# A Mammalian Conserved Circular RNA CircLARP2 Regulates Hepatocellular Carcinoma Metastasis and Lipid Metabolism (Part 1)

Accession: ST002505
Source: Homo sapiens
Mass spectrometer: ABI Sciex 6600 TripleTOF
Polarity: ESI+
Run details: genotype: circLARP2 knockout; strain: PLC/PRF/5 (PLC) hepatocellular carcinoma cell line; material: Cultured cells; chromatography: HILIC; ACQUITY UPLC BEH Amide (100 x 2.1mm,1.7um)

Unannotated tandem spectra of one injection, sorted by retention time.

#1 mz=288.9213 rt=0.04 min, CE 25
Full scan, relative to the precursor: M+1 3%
peak_mz = [90.9769, 220.9340];
rel_int = [100, 61];

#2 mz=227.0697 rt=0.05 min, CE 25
peak_mz = [84.9600, 90.9769, 102.9704, 125.9861, 143.9965, 158.9636, 162.0070, 163.0273, 167.0128, 186.0429];
rel_int = [47, 100, 8, 24, 38, 16, 5, 11, 8, 5];

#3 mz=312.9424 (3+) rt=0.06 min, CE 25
peak_mz = [81.0700, 83.0856, 90.9767, 95.0857, 109.1011, 220.9051, 230.8889, 248.8998, 266.9104, 271.2255, 271.9156, 289.9269, 290.9470];
rel_int = [5, 4, 6, 9, 4, 5, 17, 100, 64, 23, 16, 10, 7];

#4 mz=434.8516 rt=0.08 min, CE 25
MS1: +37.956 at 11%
peak_mz = [80.9480, 90.9769, 184.8880, 220.9339, 288.9213, 298.8673];
rel_int = [10, 60, 5, 100, 42, 5];

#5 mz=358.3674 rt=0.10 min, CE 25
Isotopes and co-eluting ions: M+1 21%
peak_mz = [80.9482, 82.9451, 87.8853, 90.9768, 103.8852, 107.9670, 116.0524, 152.9481, 168.9194, 168.9620, 184.8899, 214.8643, 220.9347, 221.9373, 298.8756, 316.8892, 339.9002, 358.3673];
rel_int = [1, 1, 1, 5, 1, 1, 1, 1, 1, 1, 1, 2, 2, 1, 7, 1, 1, 100];

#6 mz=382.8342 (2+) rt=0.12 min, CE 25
peak_mz = [80.9485, 81.0704, 90.9770, 95.0859, 164.9200, 184.8889, 246.8590, 246.9445, 264.8691, 314.8459, 314.8878, 336.8951, 360.0298];
rel_int = [6, 4, 18, 4, 5, 10, 18, 5, 17, 100, 5, 6, 6];

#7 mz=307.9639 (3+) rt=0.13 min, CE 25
peak_mz = [90.9769, 184.8854, 202.8951, 214.2899, 214.3103, 220.9055, 225.9108, 226.8919, 234.3775, 238.9163, 243.9219, 244.9031, 258.8944, 261.9321, 262.8864, 266.9294, 284.9370, 285.0087, 290.1814, 528.5544, 772.0253, 893.2814];
rel_int = [100, 14, 29, 21, 22, 97, 24, 38, 13, 21, 94, 21, 18, 13, 20, 45, 46, 19, 19, 14, 16, 18];

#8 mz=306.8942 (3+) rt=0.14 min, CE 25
peak_mz = [88.1123, 90.9769, 158.9641, 216.8987, 238.9062, 246.8589, 260.8857, 264.8701, 289.1781];
rel_int = [11, 100, 10, 8, 20, 7, 6, 8, 10];

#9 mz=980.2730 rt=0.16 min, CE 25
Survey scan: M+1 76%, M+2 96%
peak_mz = [90.9767, 91.0579, 167.0549, 217.9950, 225.0422, 239.0943, 241.7858, 281.0512, 299.0610, 332.7798, 355.0702, 359.0278, 415.0374, 429.0871, 480.2514, 730.8259, 899.0855];
rel_int = [23, 14, 21, 13, 26, 60, 11, 13, 100, 11, 51, 70, 22, 45, 11, 12, 13];

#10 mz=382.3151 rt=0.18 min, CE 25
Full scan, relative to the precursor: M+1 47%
peak_mz = [80.9484, 90.9771, 164.9191, 184.8887, 204.9695, 246.8590, 246.9461, 264.8699, 312.8832, 314.8455, 335.8624, 359.0288, 377.7971, 382.3206];
rel_int = [43, 32, 6, 30, 6, 46, 8, 37, 7, 100, 8, 26, 6, 6];

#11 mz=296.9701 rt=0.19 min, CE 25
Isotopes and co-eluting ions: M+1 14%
peak_mz = [80.9481, 81.0702, 90.9770, 95.0858, 100.0763, 109.1014, 121.1010, 135.1165, 169.1583, 204.9325, 214.9169, 232.9275, 243.2106, 250.9380, 251.2363, 255.9430, 256.2629, 261.2198, 273.9538, 274.9741, 279.2311];
rel_int = [7, 5, 12, 10, 5, 4, 5, 5, 5, 5, 22, 100, 6, 60, 4, 15, 14, 6, 7, 5, 36];

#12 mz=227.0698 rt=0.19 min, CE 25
peak_mz = [84.9600, 90.9769, 102.9705, 125.9861, 143.9965, 158.9638, 163.0271, 167.0124];
rel_int = [30, 100, 5, 14, 24, 17, 8, 5];

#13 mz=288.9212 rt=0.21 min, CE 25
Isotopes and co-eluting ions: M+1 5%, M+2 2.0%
peak_mz = [90.9769, 220.9339];
rel_int = [100, 57];

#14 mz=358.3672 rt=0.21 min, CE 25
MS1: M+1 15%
peak_mz = [80.9481, 90.9770, 116.0522, 127.8922, 152.9465, 164.8663, 164.9205, 168.9633, 170.9574, 214.0964, 220.9333, 221.9356, 222.9359, 262.8964, 289.9273, 298.8771, 298.9189, 330.8951, 339.9045, 358.3673];
rel_int = [1, 7, 1, 1, 1, 1, 1, 2, 1, 1, 3, 2, 1, 1, 1, 7, 2, 1, 1, 100];

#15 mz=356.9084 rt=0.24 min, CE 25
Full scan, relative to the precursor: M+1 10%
peak_mz = [90.9769, 220.9339, 288.9213];
rel_int = [65, 100, 47];

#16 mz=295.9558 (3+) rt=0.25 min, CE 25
peak_mz = [80.9482, 90.9769, 228.0364, 278.2181];
rel_int = [7, 100, 8, 7];

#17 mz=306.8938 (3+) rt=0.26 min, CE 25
peak_mz = [90.9769, 158.9637, 216.8985, 238.9072, 246.8582, 260.8867, 264.8686, 289.1786];
rel_int = [100, 10, 9, 19, 6, 6, 5, 10];

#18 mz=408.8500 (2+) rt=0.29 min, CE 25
peak_mz = [80.9482, 90.9769, 107.9668, 133.0848, 158.9639, 164.9205, 195.1221, 204.9565, 210.9059, 220.9343, 226.9508, 232.4731, 232.9086, 272.9429, 278.8934, 282.9050, 292.2598, 300.9163, 340.8634, 350.8932, 381.8895, 402.5076];
rel_int = [100, 47, 14, 4, 11, 10, 10, 6, 5, 14, 8, 5, 7, 14, 14, 25, 5, 8, 36, 21, 5, 4];

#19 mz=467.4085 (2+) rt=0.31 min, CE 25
peak_mz = [81.0703, 83.0856, 85.1015, 90.9769, 95.0858, 97.1016, 109.1015, 155.1428, 173.1157, 183.1745, 194.9358, 211.2050, 220.9338, 239.2376, 262.9216, 288.9211, 314.8462, 331.8440, 349.8546, 399.8317, 417.8427, 467.4153];
rel_int = [11, 5, 12, 47, 16, 5, 17, 6, 5, 9, 7, 6, 10, 5, 26, 8, 9, 8, 12, 7, 7, 100];

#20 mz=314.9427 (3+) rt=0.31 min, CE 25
peak_mz = [80.9482, 90.9769, 121.1007, 139.1115, 157.1217, 164.9211, 184.8884, 185.1174, 203.1271, 224.9203, 232.8910, 246.8583, 246.9457, 250.9004, 259.1897, 264.8691, 268.9106, 273.9167, 280.2337, 287.8859, 291.9273, 298.2453];
rel_int = [13, 32, 11, 22, 10, 13, 50, 14, 100, 10, 12, 57, 17, 73, 53, 57, 96, 15, 24, 9, 15, 20];

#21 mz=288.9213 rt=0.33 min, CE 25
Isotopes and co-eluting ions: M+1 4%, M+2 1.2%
peak_mz = [90.9769, 220.9339];
rel_int = [100, 61];

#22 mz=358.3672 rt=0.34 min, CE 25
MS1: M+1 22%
peak_mz = [80.9481, 82.9450, 90.9768, 132.0532, 161.0173, 164.9204, 168.9632, 170.9578, 220.9340, 221.9377, 248.9012, 288.9222, 289.9258, 290.9766, 298.8771, 298.9170, 312.1810, 313.8189, 316.8861, 339.9016, 340.3637, 358.3672];
rel_int = [1, 1, 6, 1, 1, 1, 2, 1, 3, 1, 1, 1, 1, 1, 6, 2, 1, 1, 1, 1, 1, 100];

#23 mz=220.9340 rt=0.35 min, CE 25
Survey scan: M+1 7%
peak_mz = [90.9769];
rel_int = [100];

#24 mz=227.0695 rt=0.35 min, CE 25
peak_mz = [84.9601, 90.9769, 102.9704, 125.9862, 143.9966, 158.9638, 163.0273, 167.0124];
rel_int = [27, 100, 5, 13, 22, 17, 7, 4];

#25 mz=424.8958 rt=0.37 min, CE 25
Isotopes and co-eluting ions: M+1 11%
peak_mz = [90.9769, 158.9635, 220.9339, 226.9508, 288.9211, 356.8453, 374.8604];
rel_int = [60, 4, 100, 4, 75, 6, 5];

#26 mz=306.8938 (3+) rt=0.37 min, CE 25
peak_mz = [90.9769, 158.9640, 216.8992, 238.9074, 260.8874, 266.8918, 289.1789];
rel_int = [100, 11, 8, 21, 7, 7, 13];

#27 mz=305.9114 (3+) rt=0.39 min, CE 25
peak_mz = [90.9769, 107.9670, 220.9341, 222.8985, 240.9094, 288.1956, 289.1265];
rel_int = [36, 100, 28, 8, 16, 6, 4];

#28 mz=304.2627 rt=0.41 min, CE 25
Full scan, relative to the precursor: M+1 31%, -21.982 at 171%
peak_mz = [80.9482, 90.9769, 106.9506, 113.0595, 164.9206, 235.9079, 236.9082, 258.8806, 286.1815, 304.2635];
rel_int = [5, 57, 16, 4, 5, 3, 5, 3, 3, 100];

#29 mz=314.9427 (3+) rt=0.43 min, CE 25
peak_mz = [80.9482, 90.9770, 121.1016, 139.1111, 184.8883, 185.1172, 203.1272, 224.9205, 232.8900, 246.8591, 246.9458, 250.9004, 250.9295, 251.0021, 259.1898, 264.8692, 268.9108, 273.9155, 280.2352, 287.8852, 291.9274, 298.2440];
rel_int = [17, 31, 8, 25, 42, 14, 100, 9, 14, 38, 23, 75, 8, 8, 52, 45, 98, 13, 22, 11, 13, 26];

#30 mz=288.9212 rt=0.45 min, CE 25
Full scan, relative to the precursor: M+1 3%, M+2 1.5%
peak_mz = [90.9769, 220.9340];
rel_int = [100, 62];

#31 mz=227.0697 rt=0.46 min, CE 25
peak_mz = [84.9600, 90.9769, 125.9862, 143.9965, 158.9638, 163.0272, 167.0123];
rel_int = [26, 100, 13, 18, 17, 6, 4];

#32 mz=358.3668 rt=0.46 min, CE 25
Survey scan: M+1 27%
peak_mz = [80.9481, 82.9446, 90.9769, 161.0182, 168.9636, 170.9570, 205.9393, 214.1298, 220.9344, 221.9366, 248.9447, 277.9073, 289.9247, 290.9751, 298.8769, 298.9182, 308.0161, 316.8879, 330.8935, 339.9039, 341.2347, 358.3673];
rel_int = [2, 1, 7, 2, 3, 1, 1, 2, 3, 2, 1, 1, 2, 1, 5, 2, 1, 1, 1, 1, 1, 100];

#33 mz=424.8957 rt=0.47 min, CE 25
peak_mz = [90.9769, 220.9340, 288.9211, 328.8645, 356.8472, 374.8589];
rel_int = [52, 100, 74, 4, 6, 4];

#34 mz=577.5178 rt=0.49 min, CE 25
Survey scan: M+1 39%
peak_mz = [80.9481, 81.0703, 83.0854, 85.1013, 90.9764, 95.0858, 97.1010, 109.1012, 111.1167, 121.1006, 123.1163, 133.1527, 135.1165, 215.0266, 220.9342, 239.0947, 239.2347, 247.2423, 265.2519, 288.9208, 481.8315, 577.5145];
rel_int = [4, 15, 11, 7, 8, 18, 9, 13, 3, 7, 7, 3, 8, 5, 4, 5, 6, 4, 9, 4, 6, 100];

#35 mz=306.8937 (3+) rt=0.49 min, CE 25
peak_mz = [90.9769, 158.9641, 216.8996, 238.9066, 260.8878, 266.8915, 289.1787];
rel_int = [100, 9, 10, 18, 8, 4, 10];

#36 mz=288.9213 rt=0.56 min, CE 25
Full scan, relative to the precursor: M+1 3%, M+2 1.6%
peak_mz = [90.9769, 220.9340];
rel_int = [100, 63];

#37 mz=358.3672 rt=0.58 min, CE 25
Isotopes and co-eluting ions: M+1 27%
peak_mz = [80.9481, 90.9769, 116.0530, 152.9466, 161.0175, 164.9199, 168.9636, 215.9628, 220.9348, 221.9376, 222.9383, 242.1823, 289.9236, 290.0060, 298.8766, 298.9208, 316.8878, 325.6812, 330.8953, 339.9049, 340.3559, 358.3674];
rel_int = [2, 7, 1, 1, 1, 1, 3, 1, 3, 2, 1, 1, 1, 1, 5, 2, 1, 1, 1, 1, 1, 100];

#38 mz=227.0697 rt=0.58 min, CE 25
peak_mz = [84.9600, 90.9769, 125.9861, 143.9965, 158.9637, 163.0270];
rel_int = [23, 100, 11, 17, 17, 5];

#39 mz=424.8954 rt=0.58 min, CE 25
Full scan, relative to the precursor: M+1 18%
peak_mz = [90.9770, 220.9341, 288.9213, 356.8476];
rel_int = [54, 100, 72, 6];

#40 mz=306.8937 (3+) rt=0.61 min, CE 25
peak_mz = [90.9770, 158.9637, 216.8994, 238.9067, 260.8867, 289.1787];
rel_int = [100, 8, 7, 21, 7, 10];

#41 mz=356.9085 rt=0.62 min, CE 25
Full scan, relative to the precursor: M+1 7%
peak_mz = [90.9770, 220.9341, 288.9212];
rel_int = [58, 100, 44];

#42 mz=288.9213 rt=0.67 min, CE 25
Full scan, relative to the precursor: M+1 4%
peak_mz = [90.9769, 220.9340];
rel_int = [100, 58];

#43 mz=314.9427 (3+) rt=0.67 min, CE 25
peak_mz = [80.9480, 90.9768, 121.1012, 139.1113, 164.9200, 184.8890, 185.1175, 203.1271, 224.9211, 232.8902, 246.8593, 246.9442, 250.9005, 259.1900, 264.8692, 268.9109, 273.9161, 280.2343, 287.8850, 291.9264, 292.9478, 298.2455];
rel_int = [9, 24, 7, 16, 7, 19, 10, 83, 11, 16, 31, 11, 72, 41, 26, 100, 16, 16, 7, 13, 7, 16];

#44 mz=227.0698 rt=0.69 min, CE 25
peak_mz = [84.9600, 90.9769, 125.9862, 143.9965, 158.9637, 163.0273];
rel_int = [24, 100, 12, 19, 16, 6];

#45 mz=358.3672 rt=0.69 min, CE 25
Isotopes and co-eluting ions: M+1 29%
peak_mz = [80.9481, 90.9769, 161.0182, 168.9629, 200.0800, 220.9340, 221.9377, 290.0083, 290.9758, 298.8766, 298.9151, 339.9056, 340.3577, 358.3672];
rel_int = [2, 8, 2, 2, 1, 3, 2, 1, 1, 5, 1, 1, 1, 100];

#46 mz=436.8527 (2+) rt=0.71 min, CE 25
peak_mz = [80.9484, 82.9451, 90.9770, 109.1016, 214.1756, 220.9341, 232.9075, 288.9213, 300.8945, 368.8167];
rel_int = [5, 6, 46, 5, 10, 100, 5, 96, 5, 6];

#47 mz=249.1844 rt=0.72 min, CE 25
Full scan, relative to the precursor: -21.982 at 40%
peak_mz = [81.0702, 90.9769, 93.0703, 95.0495, 95.0856, 107.0856, 109.0649, 109.1013, 121.1015, 133.1013, 135.1167, 137.0593, 147.1166, 151.0750, 161.0959, 180.8941, 189.1638, 213.1642, 231.1388, 231.1738, 238.8989, 249.1867];
rel_int = [12, 9, 7, 9, 12, 14, 8, 15, 10, 6, 9, 11, 10, 6, 6, 11, 11, 11, 15, 15, 7, 100];

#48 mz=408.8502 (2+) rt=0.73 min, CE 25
peak_mz = [80.9482, 90.9769, 107.9672, 158.9642, 195.1219, 204.9566, 217.8104, 220.9352, 226.9516, 272.9434, 278.8937, 282.9041, 300.9147, 340.8630, 350.8217, 350.8926, 358.8766];
rel_int = [100, 37, 14, 14, 6, 8, 5, 13, 6, 15, 14, 25, 6, 35, 5, 20, 4];

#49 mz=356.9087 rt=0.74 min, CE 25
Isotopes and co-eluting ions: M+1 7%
peak_mz = [90.9769, 220.9340, 288.9213];
rel_int = [60, 100, 47];

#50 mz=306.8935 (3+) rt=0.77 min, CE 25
peak_mz = [80.9482, 248.8059, 266.8163, 289.1776];
rel_int = [100, 7, 5, 10];

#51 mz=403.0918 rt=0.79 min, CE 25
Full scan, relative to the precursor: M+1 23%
peak_mz = [80.9482, 82.9450, 109.0760, 169.9854, 174.2079, 204.0870, 216.7955, 226.0443, 227.0482, 285.9641, 286.9928, 345.0856, 347.1440, 385.0810, 403.0916];
rel_int = [5, 2, 2, 2, 1, 1, 1, 5, 5, 1, 1, 2, 1, 23, 100];

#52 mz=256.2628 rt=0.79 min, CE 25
peak_mz = [80.9482, 82.9453, 138.9062, 140.9032, 198.8618, 256.2628];
rel_int = [100, 34, 14, 14, 10, 38];

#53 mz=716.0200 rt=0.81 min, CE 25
peak_mz = [112.8960, 119.0891, 134.0197, 164.0289, 167.8446, 174.0095, 176.0648, 184.0738, 192.0402, 194.0219, 226.0451, 242.0199, 249.0606, 250.0643, 258.8180, 364.9765, 366.9756, 367.8997, 424.9331];
rel_int = [8, 5, 7, 17, 5, 6, 8, 11, 9, 8, 23, 12, 100, 19, 9, 11, 13, 7, 7];

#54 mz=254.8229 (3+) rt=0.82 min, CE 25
peak_mz = [80.9482, 138.9061, 196.8646];
rel_int = [100, 28, 16];

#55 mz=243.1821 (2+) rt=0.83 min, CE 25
peak_mz = [102.0915, 106.9507, 123.0529, 123.1168, 124.0368, 143.0312, 148.0366, 174.9378, 175.0337, 176.0408, 176.0654, 226.0680, 243.1835, 285.1051, 302.1955, 424.3047];
rel_int = [27, 39, 4, 10, 8, 12, 5, 4, 9, 5, 27, 100, 47, 7, 27, 5];

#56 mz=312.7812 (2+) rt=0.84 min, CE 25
peak_mz = [80.9482, 95.0856, 138.9062, 160.0341, 176.0400, 176.0652, 177.0689, 181.0093, 196.8647, 245.0815, 254.8227, 271.2262];
rel_int = [100, 6, 11, 34, 22, 32, 57, 11, 29, 13, 10, 8];

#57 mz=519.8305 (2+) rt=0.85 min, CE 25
peak_mz = [89.0600, 133.0856, 160.0340, 162.0502, 164.0288, 176.0405, 176.0652, 177.1118, 180.0030, 184.0727, 210.0497, 226.0231, 226.0447, 248.0273, 249.0604, 264.2679, 265.0348, 280.2633, 384.0010, 452.1136, 502.4969, 503.3050];
rel_int = [17, 25, 7, 6, 18, 6, 9, 10, 14, 23, 31, 7, 51, 9, 100, 17, 13, 9, 10, 20, 30, 14];

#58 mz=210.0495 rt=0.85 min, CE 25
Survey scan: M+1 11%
peak_mz = [106.0864, 118.0862, 146.0186, 210.0495];
rel_int = [4, 1, 2, 100];

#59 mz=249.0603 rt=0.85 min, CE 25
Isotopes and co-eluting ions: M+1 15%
peak_mz = [112.8957, 117.9873, 249.0603];
rel_int = [2, 1, 100];

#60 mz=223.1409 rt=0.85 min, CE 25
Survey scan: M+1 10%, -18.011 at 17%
peak_mz = [96.9220, 136.0755, 164.0292, 165.0542, 182.0809, 223.1411];
rel_int = [7, 1, 1, 2, 1, 100];

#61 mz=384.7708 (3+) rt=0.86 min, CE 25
peak_mz = [112.8958, 164.0290, 176.0654, 249.0603, 317.1075, 384.7711];
rel_int = [6, 16, 4, 100, 5, 9];

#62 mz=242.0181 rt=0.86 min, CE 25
peak_mz = [106.9507, 110.0713, 112.0370, 153.0520, 174.0134, 174.9377, 224.0887, 242.0191];
rel_int = [56, 3, 6, 5, 35, 6, 6, 100];

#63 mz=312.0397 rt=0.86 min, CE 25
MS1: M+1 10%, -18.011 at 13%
peak_mz = [176.0653];
rel_int = [100];
